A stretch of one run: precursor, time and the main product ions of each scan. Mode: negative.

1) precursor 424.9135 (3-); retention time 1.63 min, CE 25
359.8694:165 294.8880:193 288.9373:999 215.9417:181 201.2023:137 174.9558:578 164.9270:231 158.9769:130
132.3505:118 117.4695:125 113.6299:120 93.4182:122 80.6980:148 77.6325:114

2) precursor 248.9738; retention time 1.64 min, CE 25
248.9740:999 214.0994:21 180.9732:20 180.9235:75 180.9120:128 154.9734:18 136.9316:20 112.9849:842

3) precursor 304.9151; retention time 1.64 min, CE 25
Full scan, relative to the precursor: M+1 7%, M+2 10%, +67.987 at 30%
304.9147:42 174.9559:999 146.9608:163

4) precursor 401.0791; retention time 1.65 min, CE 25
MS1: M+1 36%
357.0887:639 331.1098:999 313.1008:436 264.8761:182 248.9063:109 215.2036:211 180.9726:140 180.9177:100
126.8767:85 112.9928:81 112.9850:529

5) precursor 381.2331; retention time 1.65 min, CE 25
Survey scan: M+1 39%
381.2340:999 345.0739:45 306.9669:51 174.9558:70

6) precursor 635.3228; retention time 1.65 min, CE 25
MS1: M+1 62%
635.3242:999 440.2447:351 319.2645:813 152.9955:350

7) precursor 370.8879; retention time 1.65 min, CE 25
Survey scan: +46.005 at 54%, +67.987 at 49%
234.9131:298 174.9560:547 166.9241:999 129.9296:134

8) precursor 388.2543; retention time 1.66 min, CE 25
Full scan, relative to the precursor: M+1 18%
388.2541:999 214.2010:13 174.9563:35

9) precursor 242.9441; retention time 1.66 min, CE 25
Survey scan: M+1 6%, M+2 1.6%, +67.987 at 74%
174.9559:999 146.9607:279

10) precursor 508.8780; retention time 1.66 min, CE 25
449.3191:38 372.9013:27 304.9149:528 304.8764:37 281.2498:999 227.0335:65 214.1820:42 214.1601:40
212.1181:24 174.9558:241 152.9954:157

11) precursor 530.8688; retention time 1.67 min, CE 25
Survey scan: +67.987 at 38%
326.9109:280 326.8557:251 306.2530:639 305.2506:584 290.1405:204 242.9434:574 217.9306:257 174.9555:999
92.0240:218

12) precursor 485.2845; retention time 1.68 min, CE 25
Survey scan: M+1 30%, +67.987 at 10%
485.2847:999 459.0509:18 437.2551:11 384.1768:15 301.9043:13 280.9200:18 213.7861:22 213.7628:28
174.9558:19 132.1139:11

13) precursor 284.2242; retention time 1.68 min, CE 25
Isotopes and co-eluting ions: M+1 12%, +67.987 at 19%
284.2242:999 240.2347:54 238.0157:270 213.7956:123 148.9571:59

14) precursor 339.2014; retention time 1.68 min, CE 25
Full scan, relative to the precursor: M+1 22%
339.2009:999 268.8409:37 203.9380:37 193.8527:40

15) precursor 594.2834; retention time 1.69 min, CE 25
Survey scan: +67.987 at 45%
526.2925:643 490.8278:128 329.2502:999 321.9041:155 304.9166:138 283.2928:127 216.0949:166 196.0382:240
174.9549:172 79.9705:97

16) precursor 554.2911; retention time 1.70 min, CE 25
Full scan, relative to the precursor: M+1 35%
453.6994:66 329.2498:999 304.9161:123 301.9405:89 290.2601:78 285.2595:104 224.0689:89 214.2747:148
174.9557:68 143.1237:74

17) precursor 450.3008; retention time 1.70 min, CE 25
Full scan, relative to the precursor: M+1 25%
450.3021:999 253.2183:198 224.0699:168 213.8552:81 174.9571:28 91.8743:22 78.9582:74

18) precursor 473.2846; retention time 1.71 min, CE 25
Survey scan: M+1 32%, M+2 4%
473.2845:999 436.4407:6 310.0167:6 278.9168:7 268.8889:9 262.0341:6 244.3040:5 232.1403:6
111.9493:7 80.9823:5

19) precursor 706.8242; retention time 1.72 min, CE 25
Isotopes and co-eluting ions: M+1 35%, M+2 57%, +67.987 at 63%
434.8756:880 304.9149:999 215.8996:323 174.9559:400 155.8096:264 78.0056:330

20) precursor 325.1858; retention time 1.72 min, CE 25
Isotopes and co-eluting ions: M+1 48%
325.1850:999 301.9418:57 285.0320:47 189.0080:219 185.1056:52 174.9556:118 167.0882:49 146.9611:68
131.1112:54 108.9234:68 104.9532:75

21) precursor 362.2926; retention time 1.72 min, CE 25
339.7995:136 325.0186:112 303.7753:105 294.8870:246 226.9668:305 182.1136:110 164.9274:479 158.9781:999
142.9928:122

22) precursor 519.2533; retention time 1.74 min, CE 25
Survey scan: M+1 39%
382.8770:540 214.0600:999 174.9552:706 122.0989:473

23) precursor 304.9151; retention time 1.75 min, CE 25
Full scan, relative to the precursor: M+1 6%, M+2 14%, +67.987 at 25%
304.9144:34 174.9559:999 146.9608:163

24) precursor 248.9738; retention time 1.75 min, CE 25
248.9740:999 180.9729:24 180.9235:69 180.9122:162 112.9849:919

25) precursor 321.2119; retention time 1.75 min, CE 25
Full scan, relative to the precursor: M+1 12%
321.2114:999 309.3747:15 217.0764:15 214.2296:29 214.2101:23 191.9462:97 184.9505:18 174.9559:453
146.9608:80 146.9384:35 117.9006:16 96.9590:27

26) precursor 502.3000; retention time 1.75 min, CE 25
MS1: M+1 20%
502.2969:153 434.8806:29 401.8090:32 305.2497:999 304.9143:175 214.0490:38 196.0382:56 174.9557:175
127.1403:31 79.9004:31

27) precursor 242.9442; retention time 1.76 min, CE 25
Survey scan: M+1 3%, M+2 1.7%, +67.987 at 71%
174.9559:999 146.9608:263

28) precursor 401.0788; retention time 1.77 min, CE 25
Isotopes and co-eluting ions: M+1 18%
357.0903:763 331.1108:999 313.1002:400 311.3723:149 264.9423:154 248.9058:217 180.9731:178 174.9564:242
112.9845:680 77.9574:103

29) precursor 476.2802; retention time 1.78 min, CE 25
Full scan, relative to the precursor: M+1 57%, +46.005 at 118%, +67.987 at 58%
476.2860:187 443.1682:72 408.8762:82 279.2338:999 278.9154:197 214.2679:122 210.8845:58 196.0382:121

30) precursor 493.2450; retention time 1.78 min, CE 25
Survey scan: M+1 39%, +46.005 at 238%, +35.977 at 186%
493.2450:989 456.0181:119 335.1548:523 327.3847:102 301.9020:184 288.9375:496 268.2370:377 267.2345:194
225.0493:999 224.1324:440 213.8821:314 174.9555:301 84.0685:98 77.1117:95

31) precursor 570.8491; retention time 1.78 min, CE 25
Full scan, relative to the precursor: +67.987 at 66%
434.8744:253 327.3719:77 304.9145:999 211.8326:75 174.9563:326 110.0929:83 84.9266:71 75.9105:68

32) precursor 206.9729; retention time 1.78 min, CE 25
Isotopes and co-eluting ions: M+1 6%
206.9730:539 162.9826:999 118.9924:132

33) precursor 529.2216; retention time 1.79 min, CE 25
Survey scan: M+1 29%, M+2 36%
301.9109:626 262.9403:524 214.2253:999 205.0309:400 174.9540:471 150.8235:419

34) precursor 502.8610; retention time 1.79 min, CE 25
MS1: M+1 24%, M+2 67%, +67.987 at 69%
434.8740:156 306.2534:798 305.2504:605 304.9146:999 301.9037:107 214.0341:288 197.1839:95 196.0379:107
174.9564:597 173.0078:117 112.9854:99

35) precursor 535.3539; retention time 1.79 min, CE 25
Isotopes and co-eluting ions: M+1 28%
524.0810:108 475.3326:999 307.2672:359 116.9396:92

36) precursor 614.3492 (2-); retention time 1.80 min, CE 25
554.3300:999 478.8755:374 410.8792:523 369.7523:397 329.2514:993 268.1124:332 254.9739:368 244.6038:325
243.5993:396 118.6231:357 115.8083:346 114.3947:304

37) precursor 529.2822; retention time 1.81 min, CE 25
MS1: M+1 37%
302.2129:482 213.8125:999 213.7890:910 211.8811:514 203.8012:441

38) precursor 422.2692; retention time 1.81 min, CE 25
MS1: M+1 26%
422.2690:999 348.1895:38 290.2607:75 218.9816:40 196.0380:213

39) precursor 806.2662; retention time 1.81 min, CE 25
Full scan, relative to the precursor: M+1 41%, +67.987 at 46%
242.9454:401 215.9355:173 202.1471:141 201.8786:123 174.9555:999

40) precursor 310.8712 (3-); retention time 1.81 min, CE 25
310.8757:27 282.8794:25 242.9441:94 174.9559:999 146.9605:28

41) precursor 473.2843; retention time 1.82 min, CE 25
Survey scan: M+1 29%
473.2844:999 268.8878:7 214.1934:21 131.8535:8

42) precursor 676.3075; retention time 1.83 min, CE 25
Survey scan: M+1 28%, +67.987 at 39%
474.7692:38 395.7438:36 382.1016:37 305.9899:41 304.9164:44 301.0899:37 180.9737:62 112.9849:999
89.9014:38

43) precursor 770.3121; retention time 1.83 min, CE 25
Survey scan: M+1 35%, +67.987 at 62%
757.2367:85 213.8923:243 184.2272:77 167.7957:75 158.8092:74 112.9849:999 86.9862:84

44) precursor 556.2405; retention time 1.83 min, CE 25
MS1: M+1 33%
506.3273:542 331.2652:498 281.2490:999 109.8440:144 83.1055:139

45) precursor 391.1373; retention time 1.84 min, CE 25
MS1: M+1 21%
391.1384:999 255.2349:82 254.9248:52 174.9563:74 89.0235:36 86.1189:30

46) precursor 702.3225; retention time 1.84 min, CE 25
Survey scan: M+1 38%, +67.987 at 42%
630.4353:44 293.0580:41 180.9729:53 174.9558:36 114.1249:45 112.9850:999 95.0049:35

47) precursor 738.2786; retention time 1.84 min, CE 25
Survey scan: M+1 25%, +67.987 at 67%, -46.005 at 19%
659.1030:48 293.9134:47 242.9444:108 209.8811:43 174.9560:999 146.9611:94

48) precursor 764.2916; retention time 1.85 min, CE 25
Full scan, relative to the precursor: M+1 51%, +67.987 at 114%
242.9446:147 192.3067:59 186.5245:69 174.9558:999 142.1845:66 94.5104:61

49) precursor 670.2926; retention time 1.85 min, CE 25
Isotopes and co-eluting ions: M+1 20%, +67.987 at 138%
437.8374:51 422.7499:52 214.1777:51 174.9559:999 146.9611:258

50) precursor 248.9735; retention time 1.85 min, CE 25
248.9739:999 214.0842:24 180.9730:23 180.9235:61 180.9120:115 112.9849:711

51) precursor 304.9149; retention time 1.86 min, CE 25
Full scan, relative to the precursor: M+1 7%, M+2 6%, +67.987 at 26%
304.9153:36 174.9559:999 146.9607:157

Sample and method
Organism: Homo sapiens
Acquired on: ABI Sciex 6600 TripleTOF
Study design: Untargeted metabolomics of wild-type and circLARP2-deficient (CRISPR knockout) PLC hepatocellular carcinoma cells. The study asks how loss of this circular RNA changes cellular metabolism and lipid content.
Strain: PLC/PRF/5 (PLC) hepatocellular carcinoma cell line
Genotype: circLARP2 knockout
Material: Cultured cells
Run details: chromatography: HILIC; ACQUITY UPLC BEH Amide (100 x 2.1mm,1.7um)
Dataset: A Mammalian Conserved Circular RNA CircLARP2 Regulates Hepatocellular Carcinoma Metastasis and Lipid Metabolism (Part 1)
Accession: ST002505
